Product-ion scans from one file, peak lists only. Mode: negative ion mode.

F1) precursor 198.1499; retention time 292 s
m/z	norm. int.
195.1026	49
196.1060	6
198.1499	100

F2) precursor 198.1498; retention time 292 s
m/z	norm. int.
170.1551	12
198.1501	100

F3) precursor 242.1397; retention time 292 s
m/z	norm. int.
198.1499	100

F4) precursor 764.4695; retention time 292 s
m/z	norm. int.
764.4698	100

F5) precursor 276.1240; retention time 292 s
m/z	norm. int.
276.1240	100

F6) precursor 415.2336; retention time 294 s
m/z	norm. int.
415.2336	100

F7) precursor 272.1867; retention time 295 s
m/z	norm. int.
272.1866	100

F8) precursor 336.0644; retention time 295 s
m/z	norm. int.
336.0645	100

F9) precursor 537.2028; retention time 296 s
m/z	norm. int.
537.2030	100

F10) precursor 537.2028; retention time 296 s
m/z	norm. int.
493.2141	52
537.1995	100

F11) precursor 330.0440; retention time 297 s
m/z	norm. int.
330.0441	100

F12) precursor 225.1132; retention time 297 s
m/z	norm. int.
225.1132	100

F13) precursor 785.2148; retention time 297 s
m/z	norm. int.
785.2148	100

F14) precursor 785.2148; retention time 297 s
m/z	norm. int.
79.9572	4
80.9650	15
406.9616	12
426.9679	100

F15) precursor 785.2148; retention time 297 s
m/z	norm. int.
79.9574	4
80.9652	13
406.9619	12
426.9678	100

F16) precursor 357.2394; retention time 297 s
m/z	norm. int.
357.2394	100

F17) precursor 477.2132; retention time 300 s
m/z	norm. int.
477.2132	100

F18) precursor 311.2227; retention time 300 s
m/z	norm. int.
157.0870	12
311.2228	100

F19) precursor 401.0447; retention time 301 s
m/z	norm. int.
401.0449	100

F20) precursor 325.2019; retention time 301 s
m/z	norm. int.
325.2019	100

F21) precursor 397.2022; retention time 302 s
m/z	norm. int.
397.2022	100

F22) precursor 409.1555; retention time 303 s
m/z	norm. int.
409.1556	100

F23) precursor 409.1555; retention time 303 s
m/z	norm. int.
155.0377	24
224.0355	11
340.0854	13
409.1561	100

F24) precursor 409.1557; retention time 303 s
m/z	norm. int.
340.0854	15
409.1560	100

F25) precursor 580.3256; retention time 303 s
m/z	norm. int.
580.3257	100

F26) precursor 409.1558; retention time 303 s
m/z	norm. int.
152.9961	7
340.0855	16
409.1563	100

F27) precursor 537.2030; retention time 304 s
m/z	norm. int.
509.2084	12
537.2026	100

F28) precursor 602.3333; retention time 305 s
m/z	norm. int.
477.2185	88
478.2221	26
493.2137	100
602.3334	63

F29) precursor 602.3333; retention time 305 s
m/z	norm. int.
323.2090	16
341.2195	61
441.3088	29
566.3564	77
602.3336	100

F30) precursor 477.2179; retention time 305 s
m/z	norm. int.
116.0506	10
477.2196	100

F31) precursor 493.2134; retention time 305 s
m/z	norm. int.
433.1555	8
435.1715	36
447.1359	6
493.2128	100

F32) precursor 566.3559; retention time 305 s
m/z	norm. int.
566.3557	100

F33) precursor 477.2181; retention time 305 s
m/z	norm. int.
477.2183	100

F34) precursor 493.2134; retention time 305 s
m/z	norm. int.
433.1560	8
435.1718	25
447.1357	4
493.2130	100

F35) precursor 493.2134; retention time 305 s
m/z	norm. int.
435.1715	75
493.2126	100

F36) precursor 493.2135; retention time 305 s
m/z	norm. int.
433.1563	7
435.1718	32
493.2130	100

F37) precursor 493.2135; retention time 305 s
m/z	norm. int.
435.1716	52
493.2126	100

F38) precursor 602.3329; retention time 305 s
m/z	norm. int.
323.2091	16
341.2195	63
441.3087	28
566.3564	78
602.3332	100

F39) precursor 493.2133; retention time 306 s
m/z	norm. int.
194.0613	11
296.2314	11
433.1560	20
435.1714	48
493.2124	100

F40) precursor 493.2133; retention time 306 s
m/z	norm. int.
435.1713	100
493.2113	64
